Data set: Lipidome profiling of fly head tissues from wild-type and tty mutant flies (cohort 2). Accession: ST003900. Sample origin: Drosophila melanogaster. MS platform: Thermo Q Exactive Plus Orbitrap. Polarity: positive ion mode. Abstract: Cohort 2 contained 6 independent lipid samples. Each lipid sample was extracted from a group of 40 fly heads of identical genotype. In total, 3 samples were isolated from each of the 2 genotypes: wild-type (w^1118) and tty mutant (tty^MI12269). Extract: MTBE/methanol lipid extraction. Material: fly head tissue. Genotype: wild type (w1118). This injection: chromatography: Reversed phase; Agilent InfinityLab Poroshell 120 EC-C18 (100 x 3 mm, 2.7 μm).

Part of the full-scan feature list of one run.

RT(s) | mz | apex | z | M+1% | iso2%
954 | 914.816 | 1.4e6 | - | - | -
956 | 844.737 | 2.6e7 | 1 | 58 | -
956 | 806.722 | 2.0e7 | 1 | 54 | 17
956 | 823.677 | 4.4e6 | - | - | -
956 | 849.692 | 1.4e6 | 1 | 52 | -
958 | 773.662 | 1.9e6 | 1 | 54 | 18
958 | 768.706 | 5.2e7 | 1 | 50 | 14
958 | 870.753 | 2.3e6 | 1 | 57 | -
960 | 794.722 | 3.0e8 | 1 | 55 | -
960 | 864.800 | 3.6e7 | 1 | 61 | -
960 | 878.815 | 2.9e7 | - | - | -
960 | 799.677 | 1.0e7 | 1 | 51 | 13
960 | 838.784 | 7.3e6 | 1 | 54 | 22
960 | 852.800 | 6.6e6 | 1 | 60 | 19
960 | 832.737 | 5.6e6 | 1 | 58 | -
960 | 880.716 | 2.2e6 | - | - | -
960 | 867.809 | 1.4e6 | - | - | -
960 | 881.825 | 1.2e6 | - | - | -
961 | 796.728 | 4.6e7 | 1 | 19 | 3
961 | 879.819 | 1.8e7 | - | - | -
961 | 881.720 | 1.4e6 | - | - | -
962 | 893.583 | 1.6e6 | 1 | 66 | -
963 | 866.806 | 6.1e6 | - | - | -
963 | 880.822 | 6.1e6 | - | - | -
963 | 549.487 | 1.7e6 | - | - | -
966 | 820.737 | 2.3e8 | 1 | 57 | -
966 | 783.726 | 1.4e6 | - | - | -
966 | 824.749 | 1.3e6 | 1 | 14 | -
966 | 890.815 | 2.0e7 | 1 | 62 | -
966 | 904.831 | 1.6e7 | 1 | 69 | -
966 | 826.696 | 3.8e6 | - | - | -
967 | 782.723 | 2.4e6 | - | - | -
968 | 846.753 | 8.1e7 | 1 | 58 | -
968 | 825.692 | 6.7e6 | - | - | -
968 | 931.850 | 2.9e6 | - | - | -
969 | 930.847 | 4.5e6 | - | - | -
969 | 858.752 | 1.5e6 | 1 | 71 | -
970 | 917.834 | 3.7e6 | - | - | -
972 | 808.738 | 2.0e7 | 1 | 55 | 16
972 | 916.831 | 5.2e6 | - | - | -
972 | 852.711 | 2.3e6 | - | - | -
973 | 379.335 | 1.8e6 | 1 | 32 | -
974 | 834.753 | 1.8e7 | 1 | 59 | -
974 | 872.768 | 1.6e7 | 1 | 59 | -
974 | 851.708 | 3.3e6 | - | - | -
976 | 797.742 | 7.0e6 | - | - | -
976 | 860.768 | 4.1e6 | - | - | -
977 | 827.708 | 8.4e6 | 1 | 57 | 17
977 | 829.797 | 7.3e6 | 1 | 57 | 16
977 | 798.745 | 2.0e6 | 1 | 22 | -
979 | 822.754 | 2.3e8 | 1 | 57 | 18
979 | 892.831 | 2.6e7 | 1 | 61 | 20
979 | 906.847 | 2.1e7 | 1 | 61 | 21
979 | 921.614 | 1.1e6 | - | - | -
981 | 848.769 | 1.7e8 | 1 | 60 | -
981 | 918.847 | 1.5e7 | 1 | 68 | -
981 | 932.862 | 1.2e7 | 1 | 64 | 23
981 | 462.342 | 2.7e6 | - | - | -
981 | 861.772 | 2.4e6 | - | - | -
985 | 853.723 | 6.2e6 | 1 | 62 | -
986 | 959.881 | 1.3e6 | - | - | -
987 | 874.784 | 3.5e7 | 1 | 61 | -
987 | 944.862 | 2.9e6 | - | - | -
987 | 838.775 | 2.8e6 | - | - | -
987 | 958.878 | 1.8e6 | - | - | -
989 | 836.769 | 1.5e7 | 1 | 58 | -
989 | 901.803 | 2.1e6 | - | - | -
989 | 879.739 | 1.9e6 | - | - | -
989 | 945.866 | 1.7e6 | - | - | -
990 | 863.787 | 6.5e6 | - | - | -
990 | 900.800 | 3.4e6 | - | - | -
990 | 880.743 | 1.2e6 | - | - | -
992 | 862.784 | 1.1e7 | - | - | -
992 | 367.335 | 4.0e6 | 1 | 28 | -
995 | 379.335 | 6.4e6 | 1 | 29 | 4
995 | 855.740 | 6.1e6 | 1 | 63 | -
995 | 650.586 | 1.4e6 | 1 | 49 | 13
997 | 853.794 | 3.5e6 | - | - | -
997 | 857.746 | 1.1e6 | - | - | -
999 | 850.785 | 9.3e7 | 1 | 59 | 19
999 | 920.862 | 8.6e6 | 1 | 67 | 23
999 | 934.878 | 6.2e6 | 1 | 74 | 23
1001 | 876.800 | 7.1e7 | 1 | 62 | 20
1001 | 946.878 | 5.7e6 | 1 | 59 | 23
1001 | 960.894 | 3.7e6 | 1 | 65 | -
1004 | 902.815 | 5.9e6 | - | - | -
1005 | 881.755 | 5.4e6 | - | - | -
1005 | 888.800 | 2.4e6 | 1 | 60 | -
1006 | 864.800 | 7.8e6 | 1 | 62 | 18
1006 | 448.326 | 4.8e6 | 1 | 24 | -
1006 | 903.819 | 3.8e6 | - | - | -
1006 | 882.758 | 3.1e6 | - | - | -
1009 | 890.815 | 4.1e6 | 1 | 60 | -
1011 | 808.774 | 1.4e6 | - | - | -
1014 | 834.790 | 2.2e6 | 1 | 60 | 16
1015 | 367.336 | 2.1e7 | 1 | 31 | 4
1015 | 666.618 | 4.7e6 | 1 | 53 | 13
1015 | 671.573 | 2.8e6 | 1 | 50 | 12
1015 | 649.591 | 2.3e6 | 1 | 46 | 11
1016 | 860.806 | 1.2e6 | - | - | -
1018 | 880.822 | 2.9e6 | 1 | 23 | -
1019 | 878.816 | 1.5e7 | 1 | 61 | -
1019 | 948.894 | 1.3e6 | 1 | 60 | -
1019 | 680.623 | 1.3e6 | 1 | 15 | -
1021 | 379.335 | 3.9e7 | 1 | 31 | 4
1021 | 678.617 | 1.3e7 | 1 | 51 | -
1021 | 904.832 | 5.6e6 | 1 | 63 | 21
1021 | 683.573 | 3.2e6 | 1 | 56 | -
1021 | 661.591 | 2.0e6 | 1 | 49 | -
1021 | 883.771 | 2.0e6 | 1 | 65 | -
1029 | 381.351 | 1.7e7 | - | - | -
1029 | 892.832 | 1.6e6 | 1 | 61 | 20
1029 | 664.610 | 1.2e6 | 1 | 28 | -
1030 | 382.354 | 5.3e6 | 1 | 15 | -
1030 | 663.607 | 2.3e6 | - | - | -
1031 | 685.589 | 3.1e6 | 1 | 52 | 13
1031 | 836.806 | 1.6e6 | 1 | 61 | 16
1034 | 862.821 | 2.0e6 | 1 | 63 | 20
1034 | 918.847 | 1.4e6 | 1 | 66 | -
1035 | 397.382 | 1.5e6 | - | - | -
1039 | 369.351 | 5.9e7 | 1 | 29 | 4
1039 | 675.677 | 2.0e7 | 1 | 50 | 13
1039 | 680.633 | 7.9e6 | 1 | 48 | 11
1039 | 674.671 | 1.3e6 | - | - | -
1043 | 906.847 | 3.4e6 | 1 | 63 | 21
1043 | 395.367 | 1.5e6 | 1 | 31 | -
1043 | 933.866 | 1.3e6 | 1 | 39 | 10
1045 | 932.863 | 2.0e6 | - | - | -
1051 | 384.370 | 1.3e6 | - | - | -
1053 | 682.650 | 1.3e6 | 1 | 53 | 15
1054 | 383.367 | 4.2e6 | - | - | -
1054 | 687.604 | 1.3e6 | 1 | 54 | 14
1060 | 696.665 | 2.7e6 | 1 | 52 | 13
1063 | 397.383 | 7.9e6 | 1 | 32 | -
1063 | 701.620 | 1.9e6 | 1 | 51 | 14
1158 | 345.124 | 1.6e6 | - | - | -
1331 | 383.204 | 1.5e6 | 1 | 20 | -
1336 | 329.007 | 2.3e6 | 1 | 12 | 13
1337 | 426.987 | 2.0e6 | 1 | 11 | 2
1340 | 486.996 | 1.3e6 | 1 | 23 | 13
1345 | 404.992 | 2.5e6 | 1 | 15 | -
1346 | 562.981 | 1.3e6 | 1 | 24 | 14
1349 | 361.101 | 1.9e6 | - | - | -
1350 | 322.989 | 4.2e6 | - | - | -
1352 | 480.978 | 2.2e6 | - | - | -
1352 | 301.044 | 4.4e6 | - | - | -
1353 | 319.054 | 1.6e6 | - | - | -
1353 | 556.965 | 1.2e6 | 1 | 25 | 16
1356 | 317.021 | 7.9e6 | 1 | 11 | 5
1356 | 398.975 | 1.8e6 | 1 | 15 | -
1356 | 335.032 | 1.7e6 | - | - | -
1356 | 475.011 | 1.5e6 | 1 | 16 | -
1356 | 377.079 | 1.4e6 | - | - | -
1356 | 414.953 | 5.1e6 | - | - | -
1357 | 572.942 | 1.9e6 | - | - | -
1357 | 432.964 | 1.2e6 | - | - | -
1358 | 316.985 | 2.2e6 | 1 | 11 | -
1359 | 496.956 | 4.5e6 | - | - | -
1359 | 654.945 | 1.5e6 | - | - | -
1359 | 356.978 | 1.3e6 | - | - | -
